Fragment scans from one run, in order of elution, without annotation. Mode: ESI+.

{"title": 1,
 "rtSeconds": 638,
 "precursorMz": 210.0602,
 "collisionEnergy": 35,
 "peak_mz": [175.0119, 192.9049],
 "ab": [49, 1000]}

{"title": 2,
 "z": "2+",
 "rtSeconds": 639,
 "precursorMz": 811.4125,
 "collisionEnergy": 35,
 "peak_mz": [308.2435, 456.1201, 666.1177, 666.9753, 679.8458, 680.5023, 681.4069, 722.7181, 723.5458, 727.7697, 728.4186, 736.7039, 737.4833, 780.5509, 788.2264, 788.9250, 793.0595, 793.7130, 794.4408, 801.8267, 994.4451, 995.4126, 1065.7139, 1066.5814, 1164.6029, 1165.5881, 1166.6113, 1221.6758, 1222.6067, 1223.6062],
 "ab": [30, 28, 123, 53, 160, 565, 35, 134, 56, 36, 21, 1000, 302, 25, 180, 73, 33, 65, 38, 62, 25, 38, 57, 62, 121, 189, 72, 51, 70, 23]}

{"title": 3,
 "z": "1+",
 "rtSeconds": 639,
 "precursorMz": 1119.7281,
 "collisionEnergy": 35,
 "peak_mz": [985.8683],
 "ab": [1000]}

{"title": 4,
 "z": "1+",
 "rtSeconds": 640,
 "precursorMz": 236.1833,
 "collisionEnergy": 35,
 "peak_mz": [148.1131, 166.2165, 172.0910, 179.1761, 180.1970, 208.2511, 218.1566, 221.0965],
 "ab": [24, 1000, 47, 23, 55, 24, 72, 51]}

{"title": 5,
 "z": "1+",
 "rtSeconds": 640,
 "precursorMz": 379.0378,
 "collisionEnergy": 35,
 "peak_mz": [310.0555, 310.9697],
 "ab": [381, 1000]}

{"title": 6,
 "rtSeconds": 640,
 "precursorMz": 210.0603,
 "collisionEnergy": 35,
 "peak_mz": [175.0553, 192.9466],
 "ab": [51, 1000]}

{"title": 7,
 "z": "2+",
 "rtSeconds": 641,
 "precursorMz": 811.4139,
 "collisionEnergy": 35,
 "peak_mz": [439.1106, 456.1747, 666.1683, 666.8674, 680.1624, 680.9767, 722.3375, 722.9590, 723.6725, 727.4006, 728.1243, 736.7559, 737.5347, 788.2078, 788.8437, 793.4824, 794.2733, 801.7491, 994.4891, 995.5255, 1065.5360, 1066.5774, 1164.4622, 1165.5569, 1166.5795, 1221.4858, 1222.5186],
 "ab": [23, 22, 98, 20, 458, 123, 31, 109, 24, 25, 68, 1000, 196, 148, 69, 115, 23, 25, 31, 28, 65, 65, 110, 146, 49, 45, 59]}

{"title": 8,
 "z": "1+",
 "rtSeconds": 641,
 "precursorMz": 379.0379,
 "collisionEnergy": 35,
 "peak_mz": [309.9797, 310.9697],
 "ab": [314, 1000]}

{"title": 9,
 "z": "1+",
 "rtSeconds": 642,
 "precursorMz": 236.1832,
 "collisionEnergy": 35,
 "peak_mz": [130.9776, 151.1841, 166.1116, 195.2393, 209.1073, 218.0611, 219.1113],
 "ab": [22, 130, 1000, 22, 30, 59, 48]}

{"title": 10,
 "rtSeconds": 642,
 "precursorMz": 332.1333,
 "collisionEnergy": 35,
 "peak_mz": [108.0975, 152.1801, 170.0839, 314.0830],
 "ab": [27, 68, 87, 1000]}

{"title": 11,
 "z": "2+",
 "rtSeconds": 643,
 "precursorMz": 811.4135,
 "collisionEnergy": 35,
 "peak_mz": [308.2125, 665.8004, 666.5237, 680.0526, 680.9270, 722.3766, 723.0411, 727.6797, 736.6240, 737.5228, 788.1115, 788.9172, 793.2269, 794.0435, 801.4812, 802.2437, 994.4821, 1065.4404, 1066.4207, 1164.5447, 1165.5453, 1166.5522, 1221.5085, 1222.5527, 1223.6790],
 "ab": [22, 63, 98, 436, 113, 53, 83, 32, 1000, 149, 159, 36, 56, 52, 31, 40, 46, 65, 45, 151, 105, 45, 65, 58, 24]}

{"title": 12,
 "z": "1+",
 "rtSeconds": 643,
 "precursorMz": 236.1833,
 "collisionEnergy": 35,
 "peak_mz": [86.0866, 87.0863, 166.1833],
 "ab": [1000, 600, 123]}

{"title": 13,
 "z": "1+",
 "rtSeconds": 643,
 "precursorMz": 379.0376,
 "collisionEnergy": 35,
 "peak_mz": [310.0063, 310.9629],
 "ab": [308, 1000]}

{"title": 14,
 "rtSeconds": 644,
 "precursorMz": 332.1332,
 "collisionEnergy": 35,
 "peak_mz": [108.1880, 152.0770, 170.1845, 314.1366],
 "ab": [22, 72, 79, 1000]}

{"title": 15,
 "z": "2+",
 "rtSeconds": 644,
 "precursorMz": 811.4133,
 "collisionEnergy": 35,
 "peak_mz": [308.2268, 439.1374, 456.2592, 657.5346, 665.7913, 666.5010, 680.0889, 681.0147, 722.6251, 723.4710, 727.4119, 728.0657, 736.2947, 737.0576, 780.3570, 788.1136, 788.9170, 792.7751, 793.5869, 801.7492, 994.4030, 995.3992, 1065.5480, 1066.5938, 1164.4998, 1165.5042, 1166.5374, 1221.5457, 1222.5031, 1223.4866],
 "ab": [24, 28, 32, 22, 96, 136, 756, 141, 181, 41, 21, 74, 755, 1000, 26, 291, 71, 32, 115, 73, 55, 36, 75, 58, 231, 137, 46, 70, 79, 21]}

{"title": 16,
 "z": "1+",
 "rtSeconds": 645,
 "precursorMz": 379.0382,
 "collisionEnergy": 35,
 "peak_mz": [310.0663, 310.9839],
 "ab": [405, 1000]}

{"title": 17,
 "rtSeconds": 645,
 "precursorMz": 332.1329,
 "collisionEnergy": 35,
 "peak_mz": [152.1706, 170.1825, 314.1414],
 "ab": [79, 77, 1000]}

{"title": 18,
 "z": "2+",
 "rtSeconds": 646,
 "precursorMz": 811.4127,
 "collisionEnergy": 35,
 "peak_mz": [308.1574, 538.2939, 555.2264, 666.1422, 666.9254, 680.1592, 680.8387, 681.4590, 722.6843, 723.6660, 727.8206, 736.6583, 737.4749, 787.6661, 788.5068, 789.3904, 793.4838, 801.7467, 802.4158, 994.4666, 995.4760, 1065.4343, 1066.5162, 1164.6295, 1165.6128, 1166.6699, 1221.6604, 1222.6912],
 "ab": [31, 20, 21, 124, 27, 437, 73, 34, 100, 24, 47, 1000, 225, 58, 156, 22, 95, 44, 25, 30, 31, 62, 59, 117, 142, 39, 73, 49]}

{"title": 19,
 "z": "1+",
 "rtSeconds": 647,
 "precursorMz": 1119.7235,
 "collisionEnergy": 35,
 "peak_mz": [611.5156, 1075.3546],
 "ab": [477, 1000]}

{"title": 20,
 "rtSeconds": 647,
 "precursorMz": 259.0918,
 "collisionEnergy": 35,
 "peak_mz": [84.1442, 130.0712],
 "ab": [20, 1000]}

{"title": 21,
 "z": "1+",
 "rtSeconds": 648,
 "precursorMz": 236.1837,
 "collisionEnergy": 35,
 "peak_mz": [151.0297, 159.1738, 166.1934, 172.1323, 195.0903, 208.1934, 218.2303],
 "ab": [68, 72, 1000, 70, 37, 31, 38]}

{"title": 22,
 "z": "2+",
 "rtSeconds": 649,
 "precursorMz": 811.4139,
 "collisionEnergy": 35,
 "peak_mz": [308.2031, 456.3209, 666.1949, 667.0211, 671.0910, 680.2187, 681.0112, 722.7723, 723.6749, 727.6700, 728.4729, 736.7617, 737.4888, 788.4376, 793.6804, 794.4805, 801.9106, 995.4708, 1065.4872, 1066.5118, 1164.5638, 1165.4978, 1166.4922, 1221.5919, 1222.5596, 1223.5459],
 "ab": [35, 35, 107, 44, 20, 515, 167, 119, 28, 30, 53, 1000, 327, 199, 117, 46, 40, 27, 47, 76, 91, 168, 75, 29, 79, 26]}

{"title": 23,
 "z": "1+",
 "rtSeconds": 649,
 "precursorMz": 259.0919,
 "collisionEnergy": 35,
 "peak_mz": [130.0649],
 "ab": [1000]}

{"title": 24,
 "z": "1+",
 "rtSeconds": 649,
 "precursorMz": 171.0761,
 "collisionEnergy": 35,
 "peak_mz": [95.0551, 109.0671, 115.1084, 125.1129, 135.1295, 141.1323, 143.1680, 150.1069, 153.0562, 154.1405],
 "ab": [23, 27, 23, 82, 136, 44, 90, 35, 1000, 159]}

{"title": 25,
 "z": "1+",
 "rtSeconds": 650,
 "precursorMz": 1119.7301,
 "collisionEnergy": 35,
 "peak_mz": [1102.4785],
 "ab": [1000]}

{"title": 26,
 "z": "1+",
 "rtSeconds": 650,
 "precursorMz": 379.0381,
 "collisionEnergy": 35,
 "peak_mz": [309.9994, 310.9734],
 "ab": [330, 1000]}

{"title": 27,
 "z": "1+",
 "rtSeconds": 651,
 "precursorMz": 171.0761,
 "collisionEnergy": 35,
 "peak_mz": [83.0542, 95.0875, 98.9885, 107.0083, 125.1604, 130.1430, 135.1380, 136.1771, 139.0794, 153.0581, 154.1200, 158.9229],
 "ab": [42, 29, 76, 39, 190, 154, 110, 51, 153, 1000, 166, 40]}

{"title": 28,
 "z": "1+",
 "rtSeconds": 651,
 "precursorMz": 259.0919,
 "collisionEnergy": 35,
 "peak_mz": [130.0821],
 "ab": [1000]}

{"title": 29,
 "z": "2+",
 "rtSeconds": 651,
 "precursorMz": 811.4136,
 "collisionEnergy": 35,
 "peak_mz": [308.1878, 421.2645, 439.1699, 456.2936, 478.2126, 538.2583, 555.2653, 666.1422, 666.9597, 680.1360, 680.9594, 722.7176, 723.4570, 728.1533, 736.3091, 736.9139, 737.5336, 780.5315, 787.8069, 788.5378, 793.2732, 794.0628, 801.9031, 994.4295, 995.6050, 1065.4160, 1066.4390, 1067.4441, 1164.5435, 1165.5490, 1166.5469, 1221.5686, 1222.5387, 1223.5295],
 "ab": [33, 22, 27, 28, 23, 21, 22, 182, 45, 715, 174, 146, 56, 35, 641, 1000, 326, 21, 111, 301, 113, 63, 51, 60, 48, 94, 87, 39, 206, 203, 76, 73, 97, 25]}

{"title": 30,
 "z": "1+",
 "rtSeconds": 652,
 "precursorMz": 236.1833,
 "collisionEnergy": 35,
 "peak_mz": [86.1163, 166.1820],
 "ab": [1000, 160]}

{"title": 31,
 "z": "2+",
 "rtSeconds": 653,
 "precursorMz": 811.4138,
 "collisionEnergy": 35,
 "peak_mz": [308.3011, 666.2077, 667.1431, 680.3639, 681.3447, 722.8110, 723.8055, 727.8179, 728.4185, 736.4174, 737.0309, 737.9083, 780.5802, 788.3085, 788.9382, 793.1843, 794.0111, 801.9503, 994.3205, 995.6110, 1065.4229, 1066.4321, 1067.4709, 1164.4922, 1165.5535, 1166.6050, 1221.6403, 1222.6107, 1223.7009],
 "ab": [41, 170, 26, 657, 41, 112, 22, 33, 39, 327, 1000, 58, 23, 202, 82, 63, 88, 33, 28, 38, 45, 90, 30, 106, 177, 76, 26, 74, 36]}

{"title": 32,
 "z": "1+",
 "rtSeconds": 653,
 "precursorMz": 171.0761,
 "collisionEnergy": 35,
 "peak_mz": [72.0878, 89.1153, 129.0015, 130.0597, 139.1317, 143.1183, 150.1188, 153.0463, 154.1279],
 "ab": [149, 1000, 22, 36, 58, 48, 22, 379, 57]}

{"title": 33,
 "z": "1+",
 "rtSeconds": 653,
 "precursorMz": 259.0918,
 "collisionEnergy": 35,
 "peak_mz": [130.0929],
 "ab": [1000]}

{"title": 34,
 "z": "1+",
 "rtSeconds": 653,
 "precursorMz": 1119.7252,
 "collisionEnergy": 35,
 "peak_mz": [485.5028, 775.9482, 910.6807, 1089.3474],
 "ab": [916, 696, 534, 1000]}

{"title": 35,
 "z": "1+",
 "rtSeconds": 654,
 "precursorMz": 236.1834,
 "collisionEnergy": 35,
 "peak_mz": [159.1715, 166.0849, 179.1384, 180.1503, 208.2510, 219.1991],
 "ab": [24, 1000, 26, 31, 22, 27]}

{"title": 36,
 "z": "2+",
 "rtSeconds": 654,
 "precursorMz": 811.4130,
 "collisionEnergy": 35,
 "peak_mz": [308.3045, 666.1509, 667.0303, 680.1895, 680.9031, 722.3408, 723.0608, 727.8204, 728.6905, 736.6792, 737.4636, 788.2175, 789.0970, 793.7282, 801.7142, 995.5328, 1065.5391, 1066.4808, 1164.5555, 1165.5765, 1166.5930, 1221.5869, 1222.5144, 1223.6580],
 "ab": [20, 127, 46, 407, 162, 45, 108, 54, 32, 1000, 306, 150, 57, 58, 36, 29, 51, 68, 86, 156, 52, 41, 82, 25]}

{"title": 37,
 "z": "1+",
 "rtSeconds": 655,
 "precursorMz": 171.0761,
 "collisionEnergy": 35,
 "peak_mz": [93.8977, 98.9888, 107.1110, 125.0724, 129.0500, 130.0710, 139.0588, 143.1018, 150.0501, 153.0205, 154.1242],
 "ab": [26, 63, 54, 95, 76, 213, 239, 78, 35, 1000, 198]}

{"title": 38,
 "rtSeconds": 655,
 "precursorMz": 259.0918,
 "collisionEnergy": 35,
 "peak_mz": [130.1028],
 "ab": [1000]}

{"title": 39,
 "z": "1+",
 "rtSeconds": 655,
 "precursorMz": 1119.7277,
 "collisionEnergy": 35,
 "peak_mz": [649.2510, 776.0537, 1087.2549],
 "ab": [502, 209, 1000]}

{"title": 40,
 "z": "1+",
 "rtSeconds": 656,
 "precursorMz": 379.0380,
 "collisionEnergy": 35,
 "peak_mz": [310.0623, 310.9319],
 "ab": [423, 1000]}

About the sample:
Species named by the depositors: Brassica oleracea var. capitata
Instrument: LTQ-FT (Thermo Fisher Scientific)
Sample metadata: organism: Brassica oleracea var. capitata; cultivar: T-767; tissue: leaf
Title: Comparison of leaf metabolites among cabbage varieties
